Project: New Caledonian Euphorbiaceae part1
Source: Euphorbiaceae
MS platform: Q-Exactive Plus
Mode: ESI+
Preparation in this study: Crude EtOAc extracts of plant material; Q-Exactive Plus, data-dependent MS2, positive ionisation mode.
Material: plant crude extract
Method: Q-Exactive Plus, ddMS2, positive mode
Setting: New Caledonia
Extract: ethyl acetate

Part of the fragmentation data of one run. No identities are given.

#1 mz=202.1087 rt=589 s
161.082 999; 120.056 150; 202.109 127; 64.063 104; 93.045 59; 79.029 56; 162.088 55; 179.092 49; 121.063 48; 134.071 46

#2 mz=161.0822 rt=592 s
161.082 999; 120.056 779; 121.064 585; 93.045 308; 79.030 249; 134.071 213; 80.037 158; 68.050 146; 105.070 110; 119.060 92; 119.086 92; 96.045 91; 95.061 68; 138.066 65; 133.101 64; 133.064 60; 107.060 50; 135.067 46

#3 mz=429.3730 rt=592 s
165.091 999; 57.071 152; 71.086 135; 163.111 135; 164.083 128; 177.091 124; 191.106 123; 205.122 122; 149.096 98; 85.102 70; 95.086 70; 81.070 57; 166.094 54; 175.112 53; 311.295 48; 219.138 47

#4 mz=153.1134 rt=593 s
153.113 999; 112.087 708; 136.087 525; 111.092 289; 95.061 286; 110.072 174; 70.066 157; 111.080 127; 85.076 122; 109.076 111; 122.071 100; 97.076 97; 71.061 97; 59.061 93; 68.050 88; 135.091 83; 126.102 66; 56.050 65

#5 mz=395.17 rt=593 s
98.097 999; 311.117 548; 182.154 149; 312.119 74; 57.071 58; 99.100 55; 145.101 44; 95.086 43; 81.070 43; 159.116 41

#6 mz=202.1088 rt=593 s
161.082 999; 120.056 148; 202.109 132; 162.087 55; 93.045 49; 79.030 41

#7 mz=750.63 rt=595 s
750.630 999; 165.092 16; 465.355 15; 81.070 13; 95.086 13; 69.070 11; 677.517 9; 273.811 9; 358.152 9; 559.621 9; 265.891 8

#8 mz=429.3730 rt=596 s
165.091 999; 311.294 269; 57.071 205; 177.091 149; 205.122 147; 163.112 135; 71.086 119; 164.083 119; 191.106 114; 81.070 98; 149.096 95; 95.086 91; 166.094 81; 69.070 76; 85.102 43

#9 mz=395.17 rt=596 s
98.097 999; 311.117 547; 182.154 168; 312.118 61; 81.070 43; 57.071 42

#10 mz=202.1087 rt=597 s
161.082 999; 120.056 171; 202.109 138; 179.093 67; 79.030 54; 162.087 48; 93.045 42

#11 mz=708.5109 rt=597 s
495.266 999; 439.203 475; 496.269 342; 440.206 136; 551.328 134; 383.141 106; 57.071 61; 552.335 42

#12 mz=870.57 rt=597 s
533.255 999; 593.276 954; 592.268 343; 459.217 148; 519.238 89; 460.224 64; 531.239 60; 532.245 48

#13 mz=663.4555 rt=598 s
439.204 999; 495.266 948; 383.141 450; 496.270 186; 440.207 156; 57.071 132; 327.077 83; 384.145 45

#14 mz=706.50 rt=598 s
495.265 999; 439.203 522; 496.269 168; 383.140 125; 551.329 121; 440.206 78; 57.071 57

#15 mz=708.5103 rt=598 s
495.265 999; 439.203 559; 496.269 518; 440.207 212; 551.328 131; 383.141 117; 497.272 90; 552.331 81; 57.070 66; 384.144 41

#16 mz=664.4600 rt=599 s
439.203 999; 495.266 798; 496.269 484; 383.141 455; 440.206 453; 57.071 187; 384.143 170; 327.077 118; 497.272 47

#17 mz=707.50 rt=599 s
495.266 999; 439.204 523; 496.270 260; 551.329 125; 383.141 120; 440.207 114; 57.071 59

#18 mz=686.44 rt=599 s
686.440 999; 229.781 17; 649.323 12; 121.101 11; 602.219 10; 671.876 9; 168.190 9; 344.024 9

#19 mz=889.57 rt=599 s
550.254 999; 532.243 986; 610.274 901; 504.249 778; 549.249 691; 560.238 609; 592.265 607; 503.244 536; 531.240 524; 551.258 485; 609.271 466; 611.278 359; 533.247 357; 522.265 349; 516.248 347; 476.216 345; 559.235 303; 591.261 297

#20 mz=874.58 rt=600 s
594.278 999; 595.282 960; 534.258 836; 535.261 816; 593.273 407; 533.255 290; 596.284 240; 536.264 171; 461.227 130; 460.221 108; 462.233 74; 521.245 62; 592.269 57; 520.243 47; 459.217 46

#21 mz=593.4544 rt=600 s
593.454 999; 533.255 609; 534.258 216; 460.223 107; 461.231 94; 74.061 51; 505.220 39; 462.236 31; 327.156 27

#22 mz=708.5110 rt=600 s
495.266 999; 439.203 515; 496.269 333; 440.207 135; 551.329 135; 383.141 108; 57.071 64; 552.329 45

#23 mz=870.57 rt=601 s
533.256 999; 593.277 981; 592.269 360; 459.218 155; 519.240 80; 460.225 70; 531.241 54; 532.247 46; 492.253 41

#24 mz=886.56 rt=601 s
549.251 999; 531.240 931; 609.272 854; 503.246 843; 591.261 637; 559.235 551; 521.261 350; 475.213 334; 548.242 325; 547.235 300; 515.246 296; 608.264 198; 550.258 193; 485.235 166; 577.246 156; 535.233 132; 477.225 130; 536.242 121

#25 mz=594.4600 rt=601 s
594.459 999; 534.259 484; 535.262 96; 461.228 86; 74.061 65; 462.237 64; 533.256 56; 327.157 48; 460.218 31; 506.221 30; 493.256 23

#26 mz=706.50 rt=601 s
495.266 999; 439.203 517; 496.271 159; 551.330 120; 383.141 116; 440.206 93; 57.071 51

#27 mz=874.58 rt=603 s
594.278 999; 595.282 995; 534.258 873; 535.261 820; 593.274 400; 533.255 313; 596.285 248; 536.265 200; 461.227 145; 460.222 142; 462.233 86; 592.268 60; 520.242 54; 459.219 48; 521.247 47

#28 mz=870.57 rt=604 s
533.254 999; 593.275 956; 592.267 352; 459.217 162; 519.238 77; 460.223 71; 531.238 55; 532.245 46

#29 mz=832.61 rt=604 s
832.613 999; 147.041 856; 318.179 824; 319.183 208; 317.172 93; 148.045 71; 134.034 64; 452.363 58; 259.167 58; 536.420 52; 565.312 48; 537.423 42

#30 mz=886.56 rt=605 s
549.250 999; 531.239 960; 609.270 914; 503.245 878; 591.260 646; 559.234 572; 521.259 412; 547.234 362; 548.240 347; 475.212 316; 515.245 301; 608.262 246; 550.257 208; 485.234 193; 577.245 162; 607.255 144; 563.266 139; 477.225 138

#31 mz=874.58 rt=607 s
594.278 999; 595.282 938; 534.258 844; 535.261 832; 593.273 413; 533.255 284; 596.285 225; 536.265 177; 461.227 130; 460.222 127; 462.233 64; 592.267 60; 64.049 59; 521.245 55; 520.242 54; 459.217 51

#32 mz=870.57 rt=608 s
533.255 999; 593.276 988; 592.268 357; 459.217 143; 519.239 84; 460.224 67; 531.239 54; 532.246 44

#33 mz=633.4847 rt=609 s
633.486 999; 204.112 761; 147.042 155; 367.191 134; 451.355 44; 205.116 35

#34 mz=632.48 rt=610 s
204.112 999; 147.042 185; 451.354 184; 367.190 68; 81.070 65; 466.919 48; 95.086 44; 93.070 44; 344.965 43

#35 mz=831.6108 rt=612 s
831.611 999; 452.362 363; 384.191 199; 650.486 198; 63.986 187; 453.367 172; 651.492 151; 204.112 107; 311.295 94; 385.196 82; 451.358 79; 241.084 68; 507.382 66; 652.500 60; 356.196 56; 194.128 45; 565.313 27; 439.246 23

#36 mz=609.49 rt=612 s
165.091 999; 111.044 153; 181.122 130; 311.294 66; 163.111 59; 217.122 50; 609.487 50; 203.106 49; 135.117 49; 166.094 48; 177.091 44; 95.086 42

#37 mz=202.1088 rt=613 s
161.082 999; 120.056 175; 202.110 125; 179.093 62; 79.030 58; 162.087 54; 93.045 53; 134.071 47

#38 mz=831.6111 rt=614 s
831.610 999; 452.363 260; 650.488 152; 384.191 128; 651.495 92; 311.295 70; 204.113 58; 451.356 58; 453.368 58; 565.316 45; 507.383 40; 241.083 38; 356.197 36; 194.129 35; 385.195 18; 221.116 17; 147.041 16; 135.080 16

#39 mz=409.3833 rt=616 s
95.086 999; 81.070 641; 137.132 598; 109.101 559; 123.117 369; 121.101 298; 149.132 281; 135.116 251; 107.086 219; 163.148 186; 83.086 171; 69.070 142; 161.132 110; 119.085 70; 189.163 70; 93.070 68; 133.101 66; 175.148 65

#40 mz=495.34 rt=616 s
336.802 999; 318.792 750; 63.961 459; 308.806 250; 325.808 230; 495.342 196; 381.799 159; 317.208 152; 319.795 152; 291.805 144; 226.893 140; 309.814 139; 337.806 133; 280.868 126; 326.817 126; 285.815 115; 208.883 69; 363.788 64

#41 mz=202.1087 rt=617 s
161.082 999; 120.056 165; 202.109 158; 162.086 62; 179.093 61; 134.071 52; 93.045 50; 79.030 48

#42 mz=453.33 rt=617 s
336.803 999; 318.792 961; 308.808 707; 187.036 360; 325.810 293; 285.814 226; 208.882 200; 291.805 190; 326.819 181; 226.894 168; 381.800 160; 453.334 150; 309.814 130; 359.817 68; 287.830 66; 363.790 53; 343.821 53; 280.868 49

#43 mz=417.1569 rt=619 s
417.156 999; 98.097 248; 63.889 116; 182.154 105; 151.075 104; 63.893 79; 150.067 62; 191.106 54; 236.010 44; 385.235 22; 152.079 17; 364.081 14; 71.086 13; 342.068 13; 153.054 13; 150.056 12; 219.136 11; 227.200 10

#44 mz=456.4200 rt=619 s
456.420 999; 81.070 221; 60.045 146; 95.086 82; 93.070 43; 107.086 43; 109.101 41; 135.117 39; 71.086 37; 97.102 34; 147.117 33; 70.066 30; 111.117 30; 133.101 29; 67.055 29; 161.132 28; 83.086 26; 105.070 24

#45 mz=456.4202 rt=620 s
456.420 999; 81.070 299; 60.045 181; 95.086 86; 93.070 69; 70.066 64; 107.086 57; 109.101 54; 57.071 49; 71.086 44; 147.117 43; 161.132 43; 105.070 42; 85.102 39; 69.070 38; 149.133 38; 111.117 36; 97.101 35

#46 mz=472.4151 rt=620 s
472.415 999; 454.404 996; 81.070 232; 455.408 229; 58.029 205; 395.369 145; 95.086 142; 159.117 122; 60.045 117; 145.101 104; 147.117 103; 109.101 92; 161.133 91; 57.071 88; 97.102 87; 105.070 86; 69.070 83; 135.117 78

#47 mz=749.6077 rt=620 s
353.230 999; 351.214 209; 354.232 103; 352.218 79; 81.069 44; 95.084 41

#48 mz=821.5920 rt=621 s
337.141 999; 319.131 225; 338.145 117; 297.149 59; 593.382 59; 355.151 57; 821.603 54; 269.153 40; 81.070 40

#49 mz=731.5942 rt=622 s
319.224 999; 335.218 372; 731.598 261; 333.204 206; 334.208 146; 320.228 98; 95.086 76

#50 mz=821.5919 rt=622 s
337.141 999; 338.144 293; 319.130 236; 176.044 72; 355.152 70; 297.148 69; 320.135 62; 81.070 47; 593.380 42

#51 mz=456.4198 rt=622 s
456.420 999; 81.070 196; 60.045 126; 70.066 67; 95.086 57; 93.070 48; 107.086 41; 63.991 38; 109.102 37; 438.410 37; 397.384 34; 161.132 32; 71.086 31; 69.071 30; 135.117 29; 147.117 28; 85.102 28; 97.102 28

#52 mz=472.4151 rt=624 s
454.404 999; 472.415 872; 81.070 241; 455.406 231; 58.029 146; 147.117 120; 395.365 120; 95.086 98; 161.132 90; 107.086 81; 109.101 81; 135.117 80; 159.117 80; 133.101 80; 60.045 76; 71.086 75; 123.117 75; 145.101 75

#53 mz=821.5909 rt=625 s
337.141 999; 319.130 230; 338.144 140; 297.148 67

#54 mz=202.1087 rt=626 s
161.082 999; 120.056 151; 202.109 149; 79.030 65; 93.045 57; 162.088 53; 179.092 52; 134.071 42

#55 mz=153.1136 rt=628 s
153.113 999; 112.087 677; 136.087 652; 95.061 307; 111.092 293; 70.066 170; 109.077 162; 110.071 139; 111.080 131; 85.077 130; 68.050 115; 71.061 106; 59.061 98; 97.076 67; 135.091 63; 83.061 43; 124.087 40; 122.071 40

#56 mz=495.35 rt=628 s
336.803 999; 318.793 764; 325.812 243; 317.208 210; 308.807 188; 381.800 157; 291.803 149; 326.816 136; 208.882 70; 337.805 67; 319.796 67; 285.816 67; 309.815 66; 226.894 65; 359.817 58; 192.049 58; 495.344 55; 363.789 54

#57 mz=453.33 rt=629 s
318.792 999; 336.802 976; 308.807 641; 187.036 482; 226.893 266; 325.810 255; 285.815 200; 326.819 190; 381.799 167; 208.882 166; 291.805 157; 453.330 125; 363.790 125; 309.814 110; 287.831 95; 298.823 58; 280.867 53; 319.793 53

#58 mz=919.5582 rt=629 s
491.245 999; 563.266 695; 519.280 641; 503.245 503; 535.265 432; 477.261 406; 518.229 387; 475.209 265; 504.250 238; 531.237 205; 506.266 192; 505.255 179; 520.275 170; 492.247 164; 549.248 160; 515.243 159; 476.217 158; 521.218 156

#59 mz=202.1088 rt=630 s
161.082 999; 120.056 153; 202.109 147; 93.045 55; 179.093 53; 162.088 49

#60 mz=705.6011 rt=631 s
705.601 999; 316.991 13; 109.102 13; 370.139 12; 576.120 11

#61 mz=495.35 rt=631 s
336.802 999; 318.792 831; 64.065 233; 308.808 208; 325.812 204; 381.799 187; 226.893 139; 285.815 138; 291.804 135; 319.796 134; 317.208 129; 309.814 122; 495.343 111; 208.883 109; 337.805 104; 354.813 103; 326.816 99; 363.789 89

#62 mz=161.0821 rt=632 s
161.082 999; 121.064 595; 120.056 585; 93.045 255; 79.030 222; 134.071 205; 80.037 164; 68.050 141; 105.070 67; 96.045 65; 138.066 55; 95.061 53; 119.086 50; 119.060 48; 92.050 41; 159.067 41; 133.063 41; 133.101 37

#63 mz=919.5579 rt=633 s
491.245 999; 563.266 764; 519.282 568; 477.270 566; 503.246 531; 518.231 410; 535.265 390; 475.211 302; 531.238 269; 492.249 259; 506.269 253; 504.254 234; 505.262 231; 549.250 220; 651.280 208; 564.269 193; 420.231 187; 64.049 179

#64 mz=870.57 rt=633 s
533.255 999; 593.276 610; 592.268 347; 459.218 167; 519.239 90; 460.225 71; 531.240 54; 532.247 43

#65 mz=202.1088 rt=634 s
161.082 999; 120.056 197; 202.109 170; 179.092 67; 79.030 53; 93.045 52; 134.071 47; 162.087 46

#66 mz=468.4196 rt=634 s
81.070 999; 69.071 588; 84.081 553; 95.086 454; 93.070 294; 109.101 282; 135.117 211; 121.101 205; 468.418 199; 67.055 182; 107.086 176; 123.117 153; 152.143 145; 119.085 134; 149.133 129; 108.081 83; 133.101 80; 147.117 77

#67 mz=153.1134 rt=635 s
153.113 999; 112.087 804; 136.087 508; 111.092 355; 95.061 261; 70.066 153; 109.076 145; 59.061 124; 110.072 120; 111.080 108; 68.050 104; 71.061 93; 97.076 90; 85.076 86; 135.091 69; 126.103 63; 137.107 62; 58.066 59

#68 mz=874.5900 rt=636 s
534.259 999; 535.262 954; 594.279 828; 595.283 689; 593.274 346; 533.255 328; 536.265 221; 165.091 179; 596.286 177; 460.222 148; 461.227 146; 189.091 105; 592.268 69; 428.367 67; 462.234 66; 520.245 65; 521.246 57; 459.217 55

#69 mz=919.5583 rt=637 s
518.230 999; 563.267 541; 491.246 541; 535.237 510; 503.247 460; 475.211 459; 549.250 356; 477.263 277; 519.274 276; 531.240 227; 452.222 219; 504.257 216; 521.212 215; 536.233 210; 420.231 206; 651.279 205; 476.209 195; 607.256 192

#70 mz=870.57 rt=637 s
533.255 999; 593.276 603; 592.268 354; 459.218 174; 519.239 92; 460.225 68; 531.240 57; 532.246 46

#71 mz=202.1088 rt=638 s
161.082 999; 120.056 170; 202.109 142; 93.045 75; 162.087 68; 79.030 66; 179.093 61; 134.072 45

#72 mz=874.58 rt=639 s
534.258 999; 535.262 898; 594.278 766; 595.282 710; 593.273 400; 533.255 340; 536.265 226; 596.284 186; 461.228 175; 165.091 170; 460.222 149; 189.091 102; 462.234 96; 521.245 65; 592.267 63; 164.084 59; 493.254 57; 428.364 51

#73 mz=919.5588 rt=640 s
518.231 999; 563.267 697; 503.245 666; 491.245 604; 531.239 488; 535.236 472; 475.212 430; 549.249 320; 504.253 309; 519.274 302; 420.231 301; 477.264 292; 521.215 281; 651.282 265; 476.207 254; 591.260 251; 452.220 227; 64.054 212

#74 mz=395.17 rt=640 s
98.097 999; 311.117 559; 182.154 176; 312.120 61; 99.100 51; 145.101 49; 81.070 48; 57.071 43; 159.117 42; 69.070 40
